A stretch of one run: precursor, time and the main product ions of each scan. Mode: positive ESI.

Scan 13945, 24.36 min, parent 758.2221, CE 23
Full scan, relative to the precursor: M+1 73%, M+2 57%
++, 4-15%: 559.7942; 341.0182; 304.0620; 295.1037; 225.0426; 194.2445; 167.0555; 149.0449; 106.8654; 80.9477
+++, 15-50%: 415.0360; 359.0289; 355.0700; 239.0952; 221.0845
++++, >50%: 503.1067; 429.0880; 299.0615; 281.0507

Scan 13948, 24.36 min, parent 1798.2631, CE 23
++++, >50%: 959.6622; 635.0471; 599.8828; 452.3121; 341.5606; 315.8646; 193.2390

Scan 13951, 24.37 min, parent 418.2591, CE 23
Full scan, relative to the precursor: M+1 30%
++++, >50%: 350.8929; 302.8160; 207.1300; 201.2398

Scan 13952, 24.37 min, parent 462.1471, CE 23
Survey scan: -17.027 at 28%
++++, >50%: 447.3346; 373.7022; 219.0155; 197.1121; 183.2110; 150.0734; 92.9699; 90.0786; 87.8879; 67.0628

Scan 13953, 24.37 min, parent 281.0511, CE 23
+++, 15-50%: 263.8588; 213.9976; 165.0060; 139.8494; 102.9416
++++, >50%: 281.0506; 234.2921

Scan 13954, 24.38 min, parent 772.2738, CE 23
++++, >50%: 634.4084; 623.1407; 524.9293; 205.9377; 107.9672; 88.9783; 85.0565

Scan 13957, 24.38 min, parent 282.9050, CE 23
++++, >50%: 241.2451; 166.9187; 146.8226; 73.8908; 63.0512; 51.9521; 51.0047

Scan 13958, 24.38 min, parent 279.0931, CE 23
+++, 15-50%: 237.9175; 131.0156; 68.8214; 64.6166; 62.1691
++++, >50%: 279.0933

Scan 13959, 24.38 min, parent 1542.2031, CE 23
++++, >50%: 941.6620; 824.2282; 704.9640; 703.5217; 683.8740; 554.1434; 493.5391; 412.9056; 246.7279; 238.5407; 213.3123; 200.6817; 155.4754; 153.7391

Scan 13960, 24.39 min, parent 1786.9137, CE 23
++++, >50%: 1417.2662; 1312.4419; 1148.8610; 1131.5503; 1105.2355; 677.0857; 550.6234; 434.8782; 325.8151; 256.3276; 200.4639; 193.0714

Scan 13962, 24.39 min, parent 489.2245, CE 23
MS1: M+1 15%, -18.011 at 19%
++, 4-15%: 257.3029; 127.9671; 91.9295
+++, 15-50%: 418.9952
++++, >50%: 489.2249

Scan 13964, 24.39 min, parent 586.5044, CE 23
++++, >50%: 483.3815; 422.3434; 305.0169; 123.1511; 101.8485; 85.0593

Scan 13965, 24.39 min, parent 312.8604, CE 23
+++, 15-50%: 312.8600; 299.0615; 281.2193; 132.1307
++++, >50%: 182.9018

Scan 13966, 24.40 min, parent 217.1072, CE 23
+++, 15-50%: 202.9335; 155.0706; 147.9053
++++, >50%: 217.1069

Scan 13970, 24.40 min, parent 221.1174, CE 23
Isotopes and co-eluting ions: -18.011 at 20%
++, 4-15%: 208.8708; 192.9402
+++, 15-50%: 90.9766
++++, >50%: 221.1173

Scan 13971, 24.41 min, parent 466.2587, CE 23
++++, >50%: 421.6978; 409.0154; 373.8111; 263.0516; 256.9959; 241.9494; 129.9656

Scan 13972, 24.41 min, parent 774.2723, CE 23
++++, >50%: 701.2406; 358.5447; 188.7145; 84.4322

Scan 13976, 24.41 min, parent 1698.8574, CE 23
++++, >50%: 1432.1406; 1277.4287; 1225.4292; 835.6541; 815.6581; 524.3806; 449.7843; 401.8697; 353.1325; 253.6724; 205.2314; 182.3557; 176.6931; 163.0952

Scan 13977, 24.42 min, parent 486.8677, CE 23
++++, >50%: 381.1058; 215.7433; 183.6160; 144.3287; 126.6054; 125.3945; 122.3758; 121.1690; 57.3347

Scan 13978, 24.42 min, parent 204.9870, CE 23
++, 4-15%: 67.8858; 48.0646
+++, 15-50%: 88.9780
++++, >50%: 204.9869

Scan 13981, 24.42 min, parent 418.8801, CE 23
++++, >50%: 282.9054; 244.7576; 134.9971; 95.0445; 68.9285; 64.0105

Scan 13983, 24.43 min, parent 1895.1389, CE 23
++++, >50%: 1837.0333; 1687.7384; 1134.8015; 962.8115; 328.9625; 280.0721; 250.9049; 240.8953; 219.6225; 215.5965; 154.4652

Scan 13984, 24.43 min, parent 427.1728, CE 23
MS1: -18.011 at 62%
+++, 15-50%: 191.1736; 113.0476; 87.1108
++++, >50%: 427.1728

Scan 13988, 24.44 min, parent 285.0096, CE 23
++++, >50%: 216.5906; 198.8128; 108.3872; 97.3655; 68.2891

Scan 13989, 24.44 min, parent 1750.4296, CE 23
++++, >50%: 1408.7589; 1208.0526; 920.8959; 896.8187; 627.6947; 318.6386; 294.3482; 213.0972; 182.4140; 172.0567; 169.7952

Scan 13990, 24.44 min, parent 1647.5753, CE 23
++++, >50%: 1436.4911; 1403.0977; 1244.4446; 740.1207; 443.5036; 193.2701; 151.5879

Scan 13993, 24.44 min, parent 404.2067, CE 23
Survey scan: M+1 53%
++++, >50%: 371.9579; 353.9443; 139.9500; 65.0244

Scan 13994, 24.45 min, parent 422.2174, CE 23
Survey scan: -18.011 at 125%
++++, >50%: 353.0719; 169.2766; 146.6775; 113.6535; 113.4035; 100.4284; 76.5584; 73.2776; 65.0647; 65.0345; 58.5823

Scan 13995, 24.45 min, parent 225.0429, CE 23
+++, 15-50%: 72.9557; 51.0228
++++, >50%: 225.0431

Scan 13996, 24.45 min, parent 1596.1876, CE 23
++++, >50%: 792.2183; 693.9808; 530.7624; 269.0280; 218.9989; 181.6334

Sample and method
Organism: Homo sapiens
MS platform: Thermo Orbitrap Exploris 240
Treatment: HCMV infection (TB40/E-GFP)
Material: cultured fibroblast cells
Strain: HFF-hTERT fibroblasts
Time: 72 hours post infection
Sample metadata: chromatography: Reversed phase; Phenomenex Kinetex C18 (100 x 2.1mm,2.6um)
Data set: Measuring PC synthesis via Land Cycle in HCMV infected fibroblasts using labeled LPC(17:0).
